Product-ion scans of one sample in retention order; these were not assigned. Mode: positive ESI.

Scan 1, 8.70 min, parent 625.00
84.9602;7
201.0474;8
250.2169;8
268.2065;11
279.0949;8
282.2220;18
300.2696;7
314.2850;7
316.3009;7
328.3005;12
337.1154;16
342.3168;9
343.1322;21
423.2001;30
425.2151;11
496.2652;7
511.2523;100
512.2559;26

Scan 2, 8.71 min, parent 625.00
201.0473;9
250.2174;9
268.2073;12
269.1957;7
279.0946;8
282.2226;20
298.3478;12
300.2689;8
316.3010;8
328.3009;13
337.1154;13
342.3160;8
343.1325;18
423.1996;20
425.2148;10
496.2662;9
511.2528;100
512.2564;23

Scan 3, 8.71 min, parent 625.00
201.0472;9
250.2174;9
268.2069;10
269.1979;8
279.0943;9
282.2225;20
298.3476;20
300.2692;8
316.3011;8
328.3010;14
337.1150;9
342.3163;9
343.1321;15
423.1996;18
425.2146;9
496.2643;9
511.2524;100
512.2553;24

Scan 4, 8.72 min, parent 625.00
201.0471;8
250.2170;9
268.2070;8
269.1962;7
279.0938;8
280.2072;8
282.2228;18
298.3476;23
300.2697;8
316.3014;8
328.3010;13
337.1151;7
342.3164;10
343.1323;10
423.1999;19
425.2148;7
511.2525;100
512.2563;25

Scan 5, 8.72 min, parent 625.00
84.9604;7
201.0473;8
250.2174;9
262.2170;7
268.2076;7
279.0946;8
280.2065;7
282.2229;18
298.3477;16
300.2697;9
316.3002;7
328.3016;11
342.3165;11
343.1327;7
423.2006;24
511.2523;100
512.2562;26
518.2778;7

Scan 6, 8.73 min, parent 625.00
201.0469;7
250.1590;6
250.2165;9
262.2169;6
279.0943;7
280.2071;7
282.2223;18
298.3478;10
300.2686;8
314.2851;6
316.3008;6
328.3008;11
342.3163;14
423.1998;26
509.2366;8
511.2521;100
512.2559;25
518.2781;9

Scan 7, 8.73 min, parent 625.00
84.9600;7
201.0473;9
250.1601;8
250.2177;9
262.2177;8
279.0949;9
280.2068;8
282.2226;18
300.2691;10
304.3004;10
314.2855;7
328.3011;12
342.3160;18
423.2005;28
509.2371;11
511.2525;100
512.2563;25
518.2772;10

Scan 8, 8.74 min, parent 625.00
201.0468;10
250.1603;11
250.2175;11
262.2177;10
270.2222;9
279.0945;12
282.2224;20
300.2697;12
304.3005;18
314.2858;9
328.3011;15
340.3009;9
342.3165;25
423.2003;27
509.2368;15
511.2525;100
512.2561;24
518.2787;11

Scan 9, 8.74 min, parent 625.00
201.0473;13
250.1592;16
250.2172;15
262.2174;14
270.2214;13
279.0939;14
282.2227;28
300.2699;14
304.3008;28
314.2849;11
316.3010;11
328.3001;19
340.3010;12
342.3163;33
423.2001;27
509.2374;23
511.2523;100
512.2567;24

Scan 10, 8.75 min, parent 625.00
201.0476;18
250.1600;22
250.2179;19
262.2179;19
270.2225;19
279.0944;19
282.2228;36
296.2383;17
300.2697;18
304.3012;34
314.2852;17
328.3011;27
342.3163;42
423.2008;26
509.2375;29
511.2532;100
512.2575;24
540.2914;21

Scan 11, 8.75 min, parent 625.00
187.1124;38
201.0468;25
250.1602;27
250.2178;23
262.2176;22
270.2217;22
279.0947;28
282.2226;43
300.2695;21
304.3012;31
328.3007;28
340.3006;19
342.3164;40
423.2012;25
509.2369;34
511.2528;100
512.2565;22
540.2916;28

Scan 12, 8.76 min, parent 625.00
187.1124;75
201.0471;19
250.1602;21
250.2175;19
262.2176;18
279.0944;20
282.2227;39
315.1961;29
328.3009;23
337.1158;18
342.3171;28
343.1325;26
351.1798;19
423.2008;23
509.2371;26
511.2531;100
512.2567;24
540.2919;21

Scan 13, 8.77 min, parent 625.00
187.1124;100
188.1157;16
201.0479;18
250.2175;15
262.2173;15
269.1941;17
279.0945;18
282.2225;34
315.1965;43
328.3008;19
337.1158;27
342.3163;18
343.1323;38
351.1799;16
423.2003;18
509.2373;18
511.2525;91
512.2570;22

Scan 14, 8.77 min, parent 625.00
187.1125;100
188.1154;15
201.0469;13
250.2174;12
262.2178;12
269.1934;14
279.0942;13
282.2229;24
315.1965;43
328.3011;14
337.1160;31
342.3161;12
343.1324;43
357.1678;12
423.2002;13
509.2370;13
511.2528;75
512.2556;17

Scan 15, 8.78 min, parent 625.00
187.1124;100
188.1152;14
201.0475;12
250.2175;12
262.2175;12
269.1937;14
279.0938;12
282.2225;24
315.1958;44
328.3002;13
337.1155;39
343.1324;57
357.1674;14
423.2000;12
509.2367;16
511.2526;68
512.2557;16
562.3024;12

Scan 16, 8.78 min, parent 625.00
187.1126;100
201.0472;15
250.2175;15
262.2173;16
269.1941;14
279.0941;17
282.2224;26
315.1958;41
328.3011;17
337.1152;56
340.3010;14
342.3156;14
343.1322;75
357.1676;16
423.1999;14
509.2373;24
511.2524;65
512.2567;16

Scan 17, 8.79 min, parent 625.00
187.1126;80
201.0472;21
250.2169;20
262.2175;21
269.1942;16
279.0947;24
282.2222;34
300.2692;17
315.1967;34
328.3017;23
337.1154;74
340.3006;17
342.3168;21
343.1326;100
344.1362;17
423.2000;16
509.2375;38
511.2528;66

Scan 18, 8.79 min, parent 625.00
187.1124;44
201.0469;20
250.2178;22
262.2171;23
279.0947;21
282.2223;31
300.2690;17
314.2849;16
315.1958;19
328.3007;24
337.1151;78
342.3164;23
343.1322;100
343.2447;16
344.1354;16
509.2373;40
511.2517;46
584.3177;16

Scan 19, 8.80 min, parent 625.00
187.1124;20
201.0471;26
250.2173;22
262.2173;25
268.2065;17
279.0943;23
282.2228;35
300.2699;20
314.2845;17
328.3011;26
337.1156;81
340.3008;19
342.3157;26
343.1323;100
343.2458;26
509.2369;42
511.2524;53
584.3163;18

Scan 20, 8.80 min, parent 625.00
201.0475;31
250.2177;27
262.2182;31
268.2066;23
279.0945;28
282.2214;47
300.2698;24
304.3012;21
312.2701;22
328.3011;29
337.1156;79
340.3004;22
342.3163;36
343.1325;100
343.2451;35
509.2374;49
511.2523;76
512.2568;19

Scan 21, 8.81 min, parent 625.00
201.0477;28
250.2173;25
262.2173;28
268.2065;26
279.0946;26
282.2220;41
300.2693;22
304.3005;23
328.3004;24
337.1153;69
340.3010;23
342.3157;34
343.1324;87
343.2451;28
357.1664;19
509.2362;40
511.2525;100
512.2560;24

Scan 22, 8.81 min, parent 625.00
201.0469;18
250.2179;18
262.2172;19
268.2071;23
279.0944;20
282.2220;31
300.2695;16
304.3011;20
328.3007;18
337.1154;41
340.3012;19
342.3166;29
343.1325;53
343.2455;15
357.1670;19
509.2375;34
511.2525;100
512.2567;23

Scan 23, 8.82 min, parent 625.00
201.0469;11
250.2170;14
262.2176;13
268.2067;19
279.0940;12
282.2222;21
300.2701;11
304.3002;13
327.1571;12
328.3009;14
337.1152;23
340.3000;17
342.3163;23
343.1324;30
357.1675;15
509.2366;27
511.2527;100
512.2560;23

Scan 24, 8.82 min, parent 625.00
201.0475;11
250.2173;10
262.2171;11
268.2063;17
279.0945;11
282.2220;17
300.2697;10
327.1578;18
328.3011;10
330.3162;9
337.1153;14
340.3007;13
342.3164;19
343.1323;19
357.1674;12
509.2369;23
511.2523;100
512.2560;25

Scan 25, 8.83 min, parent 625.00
143.0867;9
201.0477;8
250.2177;9
262.2171;9
268.2070;14
279.0956;8
282.2227;14
300.2705;8
327.1580;24
328.3006;9
337.1157;9
340.3010;13
342.3167;14
343.1325;13
357.1676;9
509.2382;19
511.2527;100
512.2561;23

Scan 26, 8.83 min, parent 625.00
128.0624;9
143.0860;10
201.0475;8
213.1286;8
250.2175;8
262.2184;9
268.2066;12
279.0945;8
282.2227;11
300.2697;8
327.1574;29
328.3005;9
340.3011;10
342.3160;11
343.1327;9
509.2369;15
511.2527;100
512.2563;24

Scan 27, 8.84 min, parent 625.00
128.0627;10
143.0859;11
201.0480;8
213.1285;8
250.2178;9
262.2172;9
268.2068;11
270.2216;8
279.0955;9
282.2222;11
327.1577;33
328.3007;10
340.3011;9
342.3160;11
381.1690;9
509.2372;12
511.2524;100
512.2563;26

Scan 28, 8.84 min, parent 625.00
84.9600;20
128.0625;12
143.0860;12
201.0479;9
213.1291;11
250.2181;11
262.2173;10
268.2075;12
270.2233;10
279.0946;10
282.2238;13
327.1586;37
328.3030;11
342.3173;10
381.1706;10
509.2396;10
511.2545;100
512.2577;23

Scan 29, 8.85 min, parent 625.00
128.0625;10
143.0862;12
201.0472;11
250.2175;12
262.2175;12
268.2062;11
270.2222;14
279.0950;12
282.2228;15
300.2699;11
327.1580;34
328.3013;12
341.2100;10
342.3167;13
381.1706;13
509.2377;10
511.2529;100
512.2566;25

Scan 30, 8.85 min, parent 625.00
201.0476;12
250.1598;11
250.2171;13
262.2178;13
268.2076;11
270.2220;15
279.0946;11
282.2220;15
300.2697;12
327.1579;29
328.3021;14
330.3167;10
342.3163;14
381.1703;14
387.2726;13
509.2376;11
511.2531;100
512.2563;24

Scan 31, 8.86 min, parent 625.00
84.9602;9
201.0477;12
250.1601;12
250.2173;13
262.2175;12
270.2217;14
279.0948;10
282.2220;14
300.2704;12
327.1579;26
328.3021;12
330.3169;9
342.3157;14
381.1699;15
387.2723;19
509.2369;11
511.2531;100
512.2571;24

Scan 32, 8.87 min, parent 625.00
201.0477;10
250.1599;11
250.2173;11
262.2174;10
268.2072;8
270.2224;12
279.0946;10
282.2224;12
300.2701;10
327.1579;26
328.3023;10
342.3168;12
381.1694;15
387.2731;20
437.2159;13
509.2375;12
511.2531;100
512.2565;24

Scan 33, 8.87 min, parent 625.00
201.0471;8
250.1607;10
250.2180;8
262.2178;9
268.3010;13
270.2223;9
279.0947;8
282.2228;10
300.2697;8
327.1582;32
328.3025;8
342.3162;10
381.1696;11
387.2727;17
437.2157;18
509.2384;10
511.2529;100
512.2574;25

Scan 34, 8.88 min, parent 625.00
128.0625;9
201.0481;8
250.1607;10
262.2176;9
268.3009;20
270.2227;9
279.0947;8
282.2216;9
300.2698;8
327.1578;42
328.1616;7
342.3166;11
381.1693;11
387.2729;14
437.2165;26
509.2374;9
511.2529;100
512.2565;24

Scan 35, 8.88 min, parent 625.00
128.0622;12
201.0476;9
250.1599;10
262.2170;9
268.3008;25
270.2227;9
282.2219;9
300.2691;8
327.1577;55
328.1611;9
333.1469;11
342.3162;12
381.1696;12
387.2723;10
437.2157;35
509.2379;9
511.2525;100
512.2556;23

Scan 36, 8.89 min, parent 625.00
128.0626;15
143.0861;10
201.0473;11
250.1599;12
250.2178;11
262.2173;10
268.3008;28
282.2225;10
300.2702;10
327.1576;69
328.1608;13
333.1469;16
342.3164;14
381.1699;14
437.2160;48
438.2193;10
511.2525;100
512.2565;25

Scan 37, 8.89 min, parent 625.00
128.0626;19
201.0470;12
246.1295;13
250.1594;13
262.2178;12
268.3007;25
279.0952;13
282.2223;14
283.2639;35
327.1576;81
328.1612;15
333.1476;23
342.3167;17
367.1531;19
381.1699;18
437.2159;57
511.2528;100
512.2571;24

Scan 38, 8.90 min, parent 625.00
128.0625;19
246.1285;23
250.1607;14
268.3015;16
282.2218;14
283.2638;83
284.2661;15
327.1574;83
328.1610;14
333.1474;21
342.3159;18
361.1372;17
367.1531;31
381.1691;18
402.3589;18
437.2156;62
511.2521;100
512.2561;25

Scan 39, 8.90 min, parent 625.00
128.0624;13
246.1285;27
262.2171;12
268.2067;12
270.2220;11
282.2219;11
283.2640;100
284.2657;18
327.1581;60
333.1469;11
342.3160;14
361.1365;18
367.1530;36
381.1693;14
402.3596;23
437.2161;43
511.2528;85
512.2560;20

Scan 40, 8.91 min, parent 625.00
201.0474;12
246.1284;32
250.1600;11
262.2175;13
268.2066;12
270.2220;11
279.0944;12
283.2641;100
284.2661;18
327.1571;43
342.3157;13
361.1370;22
367.1533;41
381.1693;14
402.3581;23
437.2156;33
511.2525;86
512.2557;21

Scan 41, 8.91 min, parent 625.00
246.1288;37
262.2180;14
268.2064;14
270.2216;14
283.2641;87
284.2669;17
300.2698;13
306.2079;16
327.1580;32
342.3163;15
361.1369;25
367.1533;48
381.1691;14
402.3594;21
431.2992;13
437.2161;27
511.2527;100
512.2566;25

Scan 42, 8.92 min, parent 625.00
246.1284;37
262.2174;13
268.2068;15
270.2227;15
279.0939;13
283.2639;57
306.2073;24
327.1576;20
340.3009;15
342.3160;16
361.1367;27
367.1532;49
381.1696;15
402.3584;14
431.2992;21
437.2159;23
511.2522;100
512.2558;25

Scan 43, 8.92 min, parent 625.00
246.1289;32
262.2181;16
268.2069;18
270.2223;17
270.3163;18
283.2642;29
300.2700;14
306.2065;26
327.0794;14
340.3010;17
342.3170;17
361.1363;24
367.1537;45
381.1696;15
431.2985;28
437.2164;19
511.2526;100
512.2564;23

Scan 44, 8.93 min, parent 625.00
201.0471;16
246.1289;25
262.2174;16
268.2069;23
270.2211;21
270.3162;23
279.0940;17
306.2073;28
327.0792;23
340.2999;19
342.3166;21
361.1365;19
367.1538;41
381.1693;17
431.2977;30
437.2165;17
511.2526;100
512.2565;23

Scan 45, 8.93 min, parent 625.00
246.1286;19
250.2173;17
262.2180;19
268.2065;24
270.2220;23
270.3160;26
282.2225;17
306.2081;25
327.0789;31
340.3008;20
342.3159;21
361.1363;18
367.1531;35
381.1695;19
431.2989;31
437.2166;18
511.2523;100
512.2560;24

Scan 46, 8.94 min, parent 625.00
201.0470;17
250.2173;20
262.2176;19
268.2071;27
270.2223;21
270.3160;22
282.2220;19
300.2690;16
306.2097;16
327.0792;28
340.3008;19
342.3161;22
367.1539;26
381.1691;18
431.2988;20
437.2162;19
511.2528;100
512.2569;23

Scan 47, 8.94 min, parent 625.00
201.0471;23
250.2175;24
262.2173;21
268.2066;28
270.2217;24
270.3162;20
279.0943;24
282.2226;23
284.2386;23
300.2696;20
327.0787;25
342.3165;23
367.1527;21
381.1691;22
437.2160;24
511.2525;100
512.2551;25
597.2896;21

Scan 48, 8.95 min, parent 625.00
201.0473;25
250.2173;22
262.2170;24
264.1756;16
268.2072;27
270.2217;25
279.0943;24
282.2214;20
284.2376;29
300.2696;19
330.3162;16
342.3165;23
381.1703;23
437.2161;26
439.2311;31
511.2528;100
512.2566;25
597.2899;26

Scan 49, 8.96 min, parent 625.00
201.0470;21
250.2182;19
262.2173;20
264.1749;15
268.2069;17
270.2214;18
279.0942;19
282.2220;20
284.2384;32
300.2696;15
342.3166;18
381.1701;16
437.2166;23
439.2314;100
440.2352;23
511.2532;71
512.2569;16
597.2910;26

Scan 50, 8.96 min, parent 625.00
201.0474;10
250.2172;10
262.2177;9
264.1757;9
270.2217;8
279.0949;10
282.2223;10
284.2383;15
300.2692;10
332.3318;18
342.3167;10
381.1707;9
437.2159;11
439.2312;100
440.2352;23
475.3243;10
511.2532;34
597.2891;17

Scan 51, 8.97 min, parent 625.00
91.0545;15
201.0466;6
240.2691;18
250.2179;6
262.2174;6
279.0939;6
282.2218;6
284.2374;9
300.2692;6
332.3317;44
333.3350;10
342.3156;6
437.2158;7
439.2310;100
440.2350;22
475.3251;10
511.2525;18
597.2892;12

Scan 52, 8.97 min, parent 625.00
91.0546;24
201.0468;5
233.1545;5
240.2692;31
241.2732;6
262.2180;5
270.2216;5
279.0938;5
284.2379;6
327.1574;5
332.3319;78
333.3352;18
437.2150;5
439.2307;100
440.2341;22
475.3243;8
511.2525;11
597.2896;10

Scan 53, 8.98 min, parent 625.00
91.0547;30
233.1549;5
240.2693;40
241.2727;7
262.2177;4
279.0941;4
300.2694;4
327.1565;7
332.3319;100
333.3351;24
342.3170;4
343.2252;5
437.2152;4
439.2310;90
440.2342;20
475.3245;6
511.2525;7
597.2894;8

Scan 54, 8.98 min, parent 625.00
91.0547;30
201.0472;4
233.1554;4
240.2696;43
241.2724;7
270.1868;4
270.2223;4
284.3318;5
300.2705;4
327.1579;8
332.3323;100
333.3354;26
343.2252;8
439.2312;81
440.2349;17
475.3254;4
511.2531;5
597.2889;7

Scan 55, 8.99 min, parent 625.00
91.0548;32
201.0477;5
233.1553;4
240.2695;41
241.2728;7
279.0939;4
284.3320;11
300.2694;4
327.1573;10
332.3322;100
333.3354;25
342.3163;4
343.2250;16
381.1695;4
439.2312;82
440.2350;18
511.2526;6
597.2900;8

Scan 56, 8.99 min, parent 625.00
91.0547;29
128.0626;6
201.0479;6
240.2693;39
241.2729;7
270.2219;6
279.0940;6
284.3319;24
327.1575;14
332.3320;100
333.3354;23
342.3158;6
343.2252;30
381.1691;6
439.2311;95
440.2345;20
511.2520;9
597.2901;10

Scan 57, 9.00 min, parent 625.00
91.0548;22
201.0471;8
240.2696;29
270.2227;8
279.0945;7
284.3317;33
300.2697;7
327.1575;19
332.3322;74
333.3356;16
342.3153;8
343.2252;41
344.2288;9
381.1685;8
439.2314;100
440.2345;22
511.2527;10
597.2903;12

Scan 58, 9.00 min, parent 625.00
91.0546;14
128.0627;8
201.0473;8
240.2698;16
270.2222;11
284.3321;36
327.1575;27
332.3322;42
333.3354;9
342.3170;10
343.2253;44
344.2289;9
381.1692;10
437.2162;8
439.2313;100
440.2351;22
511.2531;10
597.2897;12

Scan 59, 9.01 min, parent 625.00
91.0546;11
98.9846;9
128.0627;10
143.0862;8
264.1750;9
270.2210;11
279.0940;9
284.3320;31
327.1579;41
332.3320;22
342.3166;12
343.2253;35
381.1690;10
437.2160;10
439.2310;100
440.2350;21
519.3510;10
597.2896;10

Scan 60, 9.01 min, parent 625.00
98.9845;22
128.0621;13
143.0859;11
270.2217;10
279.0938;10
284.3322;22
289.1555;14
327.1574;56
328.1607;9
332.3317;11
342.3161;12
343.2248;23
357.1485;10
381.1678;12
437.2159;10
439.2312;100
440.2345;21
519.3514;13

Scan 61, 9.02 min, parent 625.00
80.9739;11
98.9847;51
128.0628;16
143.0856;12
284.3323;16
289.1554;35
296.2956;20
300.2704;10
327.1577;70
328.1612;13
342.3164;13
343.2250;13
357.1494;10
381.1688;14
437.2164;10
439.2311;100
440.2347;22
519.3510;13

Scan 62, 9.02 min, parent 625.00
80.9742;21
98.9846;90
128.0623;16
143.0860;13
279.0944;10
284.3318;11
289.1547;69
296.2954;37
300.2690;10
327.1577;74
328.1616;14
342.3164;12
357.1478;10
381.1686;13
439.2309;100
440.2343;22
519.3506;12
529.2426;11

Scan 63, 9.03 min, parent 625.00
80.9741;24
98.9847;100
128.0624;12
143.0857;9
201.0476;8
279.0948;9
289.1547;85
290.1590;11
296.2955;44
300.2692;9
327.1577;56
328.1610;10
342.3158;10
357.1477;9
381.1683;12
439.2310;79
440.2344;17
529.2411;9

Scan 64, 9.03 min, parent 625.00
80.9740;22
98.9845;100
201.0467;7
279.0942;8
282.2213;7
289.1545;84
290.1592;10
296.2952;44
297.2986;8
300.2692;8
327.1571;34
342.3160;7
357.1474;7
381.1685;11
437.2152;8
439.2306;61
440.2347;13
529.2424;7

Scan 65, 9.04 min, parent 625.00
80.9741;22
98.9846;100
262.2176;7
279.0944;7
282.2215;7
283.2639;8
289.1548;81
290.1587;10
296.2952;55
297.2987;11
300.2696;7
327.1573;22
367.1533;7
381.1684;11
437.2155;8
439.2309;54
440.2347;12
529.2418;7

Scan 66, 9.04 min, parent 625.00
80.9741;23
98.9845;100
201.0471;9
279.0937;10
282.2220;9
283.2639;10
289.1548;75
290.1590;10
296.2958;75
297.2986;14
327.1579;16
367.1531;17
381.1689;13
437.2159;11
439.2310;60
440.2346;12
501.3332;9
605.3878;11

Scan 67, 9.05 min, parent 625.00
80.9741;21
98.9847;95
201.0478;13
250.1596;12
279.0944;13
289.1550;65
296.2955;100
297.2995;19
327.1577;11
361.1371;18
367.1533;40
381.1685;14
437.2153;15
439.2312;71
440.2342;15
501.3327;15
563.3761;14
605.3884;17

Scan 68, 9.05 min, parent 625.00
80.9741;14
98.9845;74
201.0474;17
250.1594;15
279.0941;17
289.1551;43
296.2955;100
297.2986;20
343.2249;18
361.1366;32
367.1531;70
381.1691;15
437.2155;18
439.2307;79
440.2344;18
501.3345;16
563.3768;18
605.3871;23

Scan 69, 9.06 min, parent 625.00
98.9846;50
201.0470;19
250.1597;16
262.2177;16
279.0940;19
289.1558;28
296.2958;81
297.2989;14
343.2251;23
361.1362;45
367.1533;100
368.1566;15
381.1688;15
437.2157;19
439.2312;90
440.2342;19
563.3772;18
605.3875;35

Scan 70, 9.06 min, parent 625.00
98.9843;27
201.0466;16
250.1591;12
250.2173;12
262.2178;14
270.2218;13
279.0941;19
289.1547;14
296.2380;13
296.2955;41
343.2246;22
361.1359;47
367.1529;100
368.1570;16
437.2154;17
439.2308;83
440.2347;17
605.3875;37

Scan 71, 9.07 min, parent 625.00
98.9842;17
201.0471;18
262.2179;12
270.2212;12
279.0939;18
296.2375;13
296.2953;18
342.3166;11
343.2250;18
361.1361;44
367.1532;100
368.1572;14
369.1592;11
437.2148;15
439.2307;74
440.2349;16
605.3870;40
606.3920;11

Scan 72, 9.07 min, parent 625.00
98.9846;15
201.0474;18
262.2168;12
270.2209;13
279.0945;18
296.2381;15
300.2690;11
343.2247;13
361.1365;47
367.1533;100
368.1564;14
369.1640;12
437.2166;17
439.2309;71
440.2351;14
523.2520;16
605.3875;45
606.3920;14

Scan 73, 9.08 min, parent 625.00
98.9848;14
201.0471;16
260.1440;14
262.2174;13
279.0940;17
296.2379;15
342.3156;12
361.1362;47
367.1531;100
368.1566;15
369.1630;13
437.2167;17
439.2307;67
440.2354;14
523.2521;28
605.3881;60
606.3907;16
607.4008;17

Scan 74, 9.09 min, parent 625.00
201.0472;20
260.1442;18
262.2167;14
279.0941;19
296.2384;15
300.2698;14
342.3159;14
361.1358;46
367.1531;100
368.1563;14
369.1591;14
437.2154;20
439.2312;72
440.2348;15
523.2521;50
605.3879;75
606.3908;22
607.4009;24

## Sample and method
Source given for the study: cover crops
Sample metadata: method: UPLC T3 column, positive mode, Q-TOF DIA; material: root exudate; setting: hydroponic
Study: CoverCrop RootExudates LCMS/MS DIA
